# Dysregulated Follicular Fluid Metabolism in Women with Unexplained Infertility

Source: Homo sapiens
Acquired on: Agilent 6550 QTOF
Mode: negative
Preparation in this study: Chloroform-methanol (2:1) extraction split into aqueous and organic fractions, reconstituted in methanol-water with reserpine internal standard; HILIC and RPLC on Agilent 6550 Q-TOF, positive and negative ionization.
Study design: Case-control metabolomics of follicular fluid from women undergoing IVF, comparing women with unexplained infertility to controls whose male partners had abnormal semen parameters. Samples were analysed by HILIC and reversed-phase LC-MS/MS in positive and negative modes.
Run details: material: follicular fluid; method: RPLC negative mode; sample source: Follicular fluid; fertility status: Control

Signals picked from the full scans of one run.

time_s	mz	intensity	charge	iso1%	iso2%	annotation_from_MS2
660	745.5197	2.8e4	1	62	-
660	826.5572	2.5e4	1	45	-	C45H81NO10P-
660	750.5397	1.2e4	1	60	29
660	850.4894	7.3e3	1	52	86
660	721.5131	7.1e3	-	-	-
660	874.4881	4.5e3	1	48	99
660	850.5579	4.4e3	1	50	-
660	774.5394	3.9e3	-	-	-
660	715.5701	3.4e3	-	-	-
664	802.5563	4.3e4	1	46	-	C43H81NO10P-
664	627.5574	2.4e4	1	41	41
664	800.5335	7.2e3	1	61	-
664	776.5398	5.1e3	1	51	87
669	842.5397	2.9e4	1	44	-
669	828.5685	1.6e4	1	48	-
669	833.5178	8.3e3	1	49	-
669	857.5155	7.5e3	1	52	-
669	682.5857	6.6e3	-	-	-
669	731.5258	5.0e3	-	-	-
669	729.5208	4.6e3	-	-	-
669	859.5281	3.6e3	1	57	-
669	852.5699	3.6e3	1	55	-
673	835.5308	7.2e3	1	53	-
673	684.5969	4.8e3	-	-	-
678	820.5583	9.5e4	1	41	36
678	844.5598	6.3e4	1	45	53
678	885.5485	6.0e4	1	47	22	PI 38:4, C47H83O13P [M-H]-
678	861.5475	1.7e4	1	48	-	PI 36:2, C45H83O13P [M-H]-
678	830.5812	1.3e4	1	47	24
678	854.5831	7.0e3	1	57	-
678	868.5582	4.4e3	1	58	-
684	819.6104	1.0e4	-	-	-
684	870.5693	5.0e3	1	50	-
688	845.6273	1.7e4	-	-	-
688	848.5773	9.8e3	-	-	-
688	834.7055	3.8e3	1	66	-
692	838.9408	3.7e3	-	-	-
695	821.6231	1.4e4	-	-	-
695	833.6237	4.1e3	1	62	-
695	282.9864	3.4e3	-	-	-
696	847.6407	3.4e4	-	-	-
700	823.6249	5.7e3	1	48	-
700	888.9375	3.8e3	-	-	-
700	788.9444	3.7e3	-	-	-
701	944.8151	3.7e3	1	68	-
703	835.6406	5.2e3	-	-	-
703	946.8291	4.0e3	1	68	59
708	849.6507	1.7e4	1	44	-
708	938.9327	3.4e3	-	-	-
712	354.9940	3.4e3	-	-	-
717	851.6569	4.7e3	-	-	-
719	338.9983	3.5e3	-	-	-
721	905.5981	4.7e3	1	58	107
732	185.8739	3.6e3	-	-	-
743	583.2550	2.0e4	-	-	-
743	508.8839	3.5e3	-	-	-
746	571.4965	2.7e4	1	34	35
746	599.5278	2.5e4	1	39	34
746	542.8454	4.7e3	-	-	-
746	540.8475	3.5e3	-	-	-
749	544.8428	4.3e3	-	-	-
749	193.0857	3.6e3	-	-	-
754	627.5581	4.7e3	1	48	-
758	278.9905	4.8e3	-	-	-
758	649.0126	4.0e3	-	-	-
759	584.2579	7.9e3	-	-	-
759	262.9957	4.2e3	-	-	-
759	299.0121	3.9e3	-	-	-
762	543.0053	4.4e3	-	-	-
762	140.9948	4.3e3	-	-	-
762	222.9970	3.4e3	-	-	-
764	410.9979	5.2e3	-	-	-
764	244.9844	4.6e3	-	-	-
764	663.0121	3.9e3	-	-	-
764	751.0170	3.8e3	-	-	-
766	377.0837	6.1e3	-	-	-
766	298.9917	5.7e3	-	-	-
766	503.0032	4.6e3	-	-	-
766	154.9921	4.5e3	-	-	-
775	350.9984	5.5e3	-	-	-
775	585.0078	4.0e3	-	-	-
777	455.0022	5.4e3	-	-	-
777	434.9994	4.9e3	-	-	-
777	402.9988	4.7e3	-	-	-
783	440.9990	5.6e3	-	-	-
783	244.9902	5.0e3	-	-	-
783	272.9962	4.8e3	-	-	-
787	270.9810	4.4e3	-	-	-
787	270.9992	3.3e3	-	-	-
793	549.0055	4.9e3	-	-	-
793	595.0073	4.2e3	-	-	-
798	310.9956	4.5e3	-	-	-
798	196.9854	4.4e3	-	-	-
798	643.0123	4.2e3	-	-	-
801	372.9988	5.9e3	-	-	-
801	535.0055	4.3e3	-	-	-
803	282.9817	6.6e3	-	-	-
803	699.0139	3.7e3	-	-	-
805	292.9879	5.8e3	-	-	-
810	282.9995	5.1e3	-	-	-
813	290.9930	5.3e3	-	-	-
813	645.0103	4.2e3	-	-	-
813	577.0097	4.1e3	-	-	-
814	533.0073	4.9e3	-	-	-
814	703.0156	3.7e3	-	-	-
815	515.0067	4.7e3	-	-	-
816	413.0006	6.0e3	-	-	-
816	629.0121	4.2e3	-	-	-
816	769.0178	3.6e3	-	-	-
816	763.0174	3.5e3	-	-	-
820	222.9968	4.2e3	-	-	-
820	697.0156	4.1e3	-	-	-
823	364.9974	4.9e3	-	-	-
823	617.0095	4.2e3	-	-	-
823	705.0148	4.0e3	-	-	-
823	256.9941	3.6e3	-	-	-
823	757.0178	3.6e3	-	-	-
825	296.9965	5.3e3	-	-	-
825	186.9972	4.1e3	-	-	-
825	210.9980	3.6e3	-	-	-
826	270.9814	4.0e3	-	-	-
827	603.0095	4.2e3	-	-	-
827	707.0155	3.8e3	-	-	-
827	198.9956	3.7e3	-	-	-
832	366.9955	5.5e3	-	-	-
832	529.0054	4.7e3	-	-	-
832	599.0084	4.2e3	-	-	-
832	727.0165	3.6e3	-	-	-
836	495.0047	5.0e3	-	-	-
836	673.0130	4.0e3	-	-	-
836	767.0185	3.5e3	-	-	-
838	687.0139	4.3e3	-	-	-
838	739.0159	3.9e3	-	-	-
838	182.9881	3.8e3	-	-	-
839	607.0092	4.3e3	-	-	-
839	813.0198	3.3e3	-	-	-
843	561.0084	4.4e3	-	-	-
846	731.0144	3.6e3	-	-	-
847	244.9844	5.1e3	-	-	-
847	587.0086	4.8e3	-	-	-
847	525.0035	4.6e3	-	-	-
847	245.0008	3.9e3	-	-	-
848	493.0019	4.7e3	-	-	-
850	443.0004	4.9e3	-	-	-
850	531.0018	4.8e3	-	-	-
850	737.0154	3.9e3	-	-	-
852	282.9877	6.5e3	-	-	-
852	489.0026	4.8e3	-	-	-
852	162.9995	4.8e3	-	-	-
852	711.0157	3.9e3	-	-	-
852	685.0151	3.9e3	-	-	-
856	290.9867	5.0e3	-	-	-
856	485.0026	4.7e3	-	-	-
856	593.0090	4.1e3	-	-	-
856	291.0045	4.1e3	-	-	-
856	657.0117	3.9e3	-	-	-
856	753.0174	3.5e3	-	-	-
857	264.9914	7.3e3	-	-	-
857	378.9959	5.5e3	-	-	-
857	360.9968	5.4e3	-	-	-
857	683.0143	4.2e3	-	-	-
860	597.0097	4.4e3	-	-	-
860	675.0131	4.1e3	-	-	-
860	679.0136	4.0e3	-	-	-
860	777.0192	3.3e3	-	-	-
861	477.0042	4.7e3	-	-	-
861	272.9970	4.6e3	-	-	-
861	621.0104	4.3e3	-	-	-
861	709.0159	4.0e3	-	-	-
861	749.0171	3.4e3	-	-	-
863	354.9959	6.1e3	-	-	-
863	424.9998	5.2e3	-	-	-
863	523.0032	5.2e3	-	-	-
863	246.9969	5.1e3	-	-	-
863	252.9924	5.0e3	-	-	-
863	417.0700	4.6e3	-	-	-
863	639.0101	4.3e3	-	-	-
863	695.0120	4.2e3	-	-	-
863	745.0134	3.5e3	-	-	-
867	505.0024	5.4e3	-	-	-
867	483.0045	5.2e3	-	-	-
867	487.0046	5.2e3	-	-	-
867	346.9971	5.1e3	-	-	-
867	461.0013	4.6e3	-	-	-
867	671.0114	4.1e3	-	-	-
867	635.0115	4.0e3	-	-	-
867	270.7966	3.5e3	-	-	-
867	735.0167	3.5e3	-	-	-
869	619.0107	4.7e3	-	-	-
869	545.0066	4.6e3	-	-	-
869	647.0133	4.3e3	-	-	-
869	312.9984	4.2e3	-	-	-
869	701.0153	4.0e3	-	-	-
869	288.9987	4.0e3	-	-	-
869	627.0116	4.0e3	-	-	-
870	471.0025	4.9e3	-	-	-
870	605.0075	4.8e3	-	-	-
870	623.0097	4.3e3	-	-	-
870	166.9930	3.8e3	-	-	-
870	789.0180	3.4e3	-	-	-
873	282.9815	6.5e3	-	-	-
873	693.0150	4.1e3	-	-	-
873	661.0131	4.0e3	-	-	-
873	231.0027	4.0e3	-	-	-
873	721.0158	3.7e3	-	-	-
873	855.0229	3.3e3	-	-	-
875	589.0082	4.9e3	-	-	-
875	575.0081	4.2e3	-	-	-
875	631.0081	3.9e3	-	-	-
875	689.0138	3.7e3	-	-	-
879	475.0041	5.2e3	-	-	-
879	507.0035	4.8e3	-	-	-
879	428.9992	4.8e3	-	-	-
879	725.0160	3.7e3	-	-	-
881	511.0038	5.0e3	-	-	-
881	282.9995	4.8e3	-	-	-
881	625.0101	4.2e3	-	-	-
881	747.0179	3.6e3	-	-	-
883	348.9963	5.4e3	-	-	-
883	651.0141	4.4e3	-	-	-
883	609.0114	3.9e3	-	-	-
883	190.9935	3.6e3	-	-	-
883	787.0187	3.5e3	-	-	-
883	266.8009	3.4e3	-	-	-
886	290.9866	5.1e3	-	-	-
886	291.0043	4.1e3	-	-	-
891	216.9896	8.7e3	-	-	-
891	401.0014	6.0e3	-	-	-
891	491.0010	5.1e3	-	-	-
891	755.0159	3.6e3	-	-	-
893	278.9873	5.2e3	-	-	-
894	565.0089	4.7e3	-	-	-
894	447.0020	4.5e3	-	-	-
894	208.9845	3.7e3	-	-	-
894	152.9963	3.5e3	-	-	-
894	233.0013	3.3e3	-	-	-
897	258.9948	4.7e3	-	-	-
897	637.0106	4.5e3	-	-	-
897	270.9813	4.3e3	-	-	-
897	719.0149	3.9e3	-	-	-
897	279.0053	3.8e3	-	-	-
897	833.0216	3.6e3	-	-	-
897	771.0182	3.4e3	-	-	-
901	262.7825	6.0e3	-	-	-
901	268.7995	5.6e3	-	-	-
901	665.0138	4.0e3	-	-	-
904	408.9974	5.3e3	-	-	-
904	244.9845	5.1e3	-	-	-
904	591.0087	4.5e3	-	-	-
904	245.0001	3.9e3	-	-	-
904	260.7840	3.6e3	-	-	-
904	781.0170	3.3e3	-	-	-
905	232.9847	6.0e3	-	-	-
905	669.0133	4.4e3	-	-	-
905	681.0105	4.1e3	-	-	-
905	765.0199	3.5e3	-	-	-
908	202.9938	3.8e3	-	-	-
912	783.0199	3.6e3	-	-	-
916	362.9999	5.6e3	-	-	-
916	509.0036	4.4e3	-	-	-
917	555.0062	4.6e3	-	-	-
917	567.0060	4.4e3	-	-	-
917	641.0109	4.1e3	-	-	-
921	653.0130	3.7e3	-	-	-
921	775.0183	3.4e3	-	-	-
926	244.9895	5.1e3	-	-	-
927	278.9875	5.1e3	-	-	-
927	457.0014	5.1e3	-	-	-
927	310.9928	4.7e3	-	-	-
927	793.0192	3.4e3	-	-	-
929	743.0170	3.7e3	-	-	-
940	154.8699	4.3e3	-	-	-
944	236.9923	5.6e3	-	-	-
944	344.9963	4.8e3	-	-	-
947	480.9996	4.9e3	-	-	-
947	152.8747	4.7e3	-	-	-
956	469.0027	5.2e3	-	-	-
956	266.8003	3.4e3	-	-	-
961	521.0052	4.5e3	-	-	-
966	713.0140	3.6e3	-	-	-
966	773.0183	3.4e3	-	-	-
968	290.9930	5.4e3	-	-	-
968	761.0179	3.5e3	-	-	-
968	197.0011	3.3e3	-	-	-
971	729.0169	3.7e3	-	-	-
975	172.8330	1.0e4	-	-	-
975	224.9960	5.5e3	-	-	-
975	571.0085	4.4e3	-	-	-
975	539.0051	4.2e3	-	-	-
975	270.9998	3.4e3	-	-	-
977	264.7798	4.3e3	-	-	-
977	245.0000	3.8e3	-	-	-
978	717.0155	3.5e3	-	-	-
981	282.9815	6.2e3	-	-	-
981	449.0002	5.3e3	-	-	-
981	282.9996	5.2e3	-	-	-
981	677.0139	4.0e3	-	-	-
985	421.0023	5.3e3	-	-	-
985	583.0101	4.6e3	-	-	-
985	581.0049	4.5e3	-	-	-
985	611.0104	4.3e3	-	-	-
985	667.0156	4.0e3	-	-	-
985	733.0175	3.9e3	-	-	-
987	266.9890	1.1e4	-	-	-
987	286.9940	6.8e3	-	-	-
987	390.9967	6.8e3	-	-	-
987	374.9958	6.5e3	-	-	-
987	368.9971	6.4e3	-	-	-
987	300.9961	6.3e3	-	-	-
987	380.9955	6.2e3	-	-	-
987	451.0025	6.1e3	-	-	-
987	342.9931	6.1e3	-	-	-
987	338.9988	5.8e3	-	-	-
987	398.9988	5.7e3	-	-	-
987	414.9996	5.6e3	-	-	-
987	392.9964	5.6e3	-	-	-
987	334.9951	5.6e3	-	-	-
987	430.9968	5.6e3	-	-	-
987	262.9939	5.5e3	-	-	-
987	396.9979	5.5e3	-	-	-
987	497.0051	5.4e3	-	-	-
987	244.9839	5.2e3	-	-	-
987	366.9936	5.2e3	-	-	-
987	453.0005	5.0e3	-	-	-
987	445.0023	5.0e3	-	-	-
987	394.9980	5.0e3	-	-	-
987	352.9945	4.8e3	-	-	-
987	601.0113	4.7e3	-	-	-
987	551.0082	4.7e3	-	-	-
987	527.0058	4.6e3	-	-	-
987	547.0074	4.6e3	-	-	-
987	569.0088	4.6e3	-	-	-
987	459.0013	4.6e3	-	-	-
987	479.0034	4.6e3	-	-	-
987	320.9940	4.6e3	-	-	-
987	563.0075	4.5e3	-	-	-
987	427.0002	4.5e3	-	-	-
987	573.0075	4.5e3	-	-	-
987	615.0102	4.3e3	-	-	-
987	499.0036	4.3e3	-	-	-
987	633.0128	4.2e3	-	-	-
987	557.0071	4.2e3	-	-	-
987	559.0079	4.2e3	-	-	-
987	517.0036	4.2e3	-	-	-
987	655.0116	4.1e3	-	-	-
987	715.0170	3.9e3	-	-	-
987	691.0147	3.8e3	-	-	-
987	779.0194	3.5e3	-	-	-
987	791.0188	3.4e3	-	-	-
991	265.1465	5.9e4	1	13	6
991	325.1829	4.1e4	1	18	7	C18H29O3S-
991	311.1672	3.4e4	1	22	-
991	339.1984	2.6e4	1	22	-
991	293.1776	2.5e4	1	14	-
991	421.2250	1.9e4	1	24	-
991	242.9867	1.3e4	-	-	-
991	180.9893	1.2e4	-	-	-
991	297.1516	1.1e4	-	-	-
991	192.9891	1.1e4	-	-	-
991	116.9949	1.1e4	-	-	-
991	204.9894	1.1e4	-	-	-
991	309.1720	1.0e4	-	-	-
991	218.9894	9.7e3	-	-	-
991	230.9880	9.5e3	-	-	-
991	254.9877	9.5e3	-	-	-
991	304.9897	9.5e3	-	-	-
991	170.9872	8.5e3	-	-	-
991	228.9909	8.0e3	-	-	-
991	316.9907	7.5e3	-	-	-
991	280.9905	7.4e3	-	-	-
991	298.9954	7.1e3	-	-	-
991	340.9949	7.1e3	-	-	-
991	302.9905	7.0e3	-	-	-
991	220.9851	6.9e3	-	-	-
991	336.9955	6.9e3	-	-	-
991	282.9872	6.8e3	-	-	-
991	356.9960	6.7e3	-	-	-
991	268.9924	6.7e3	-	-	-
991	358.9959	6.7e3	-	-	-
991	419.0000	6.6e3	-	-	-
991	324.9944	6.4e3	-	-	-
991	248.9937	6.4e3	-	-	-
991	423.0011	6.3e3	-	-	-
991	306.9954	6.3e3	-	-	-
991	322.9967	6.3e3	-	-	-
991	278.9903	6.3e3	-	-	-
991	178.9930	6.2e3	-	-	-
991	318.9945	6.0e3	-	-	-
991	232.9840	6.0e3	-	-	-
991	330.9928	6.0e3	-	-	-
991	439.0015	6.0e3	-	-	-
991	473.0009	6.0e3	-	-	-
991	196.9853	5.9e3	-	-	-
991	416.9990	5.9e3	-	-	-
991	332.9953	5.9e3	-	-	-
991	276.9934	5.8e3	-	-	-
991	406.9990	5.8e3	-	-	-
991	326.9954	5.7e3	-	-	-
991	130.9919	5.7e3	-	-	-
991	308.9958	5.7e3	-	-	-
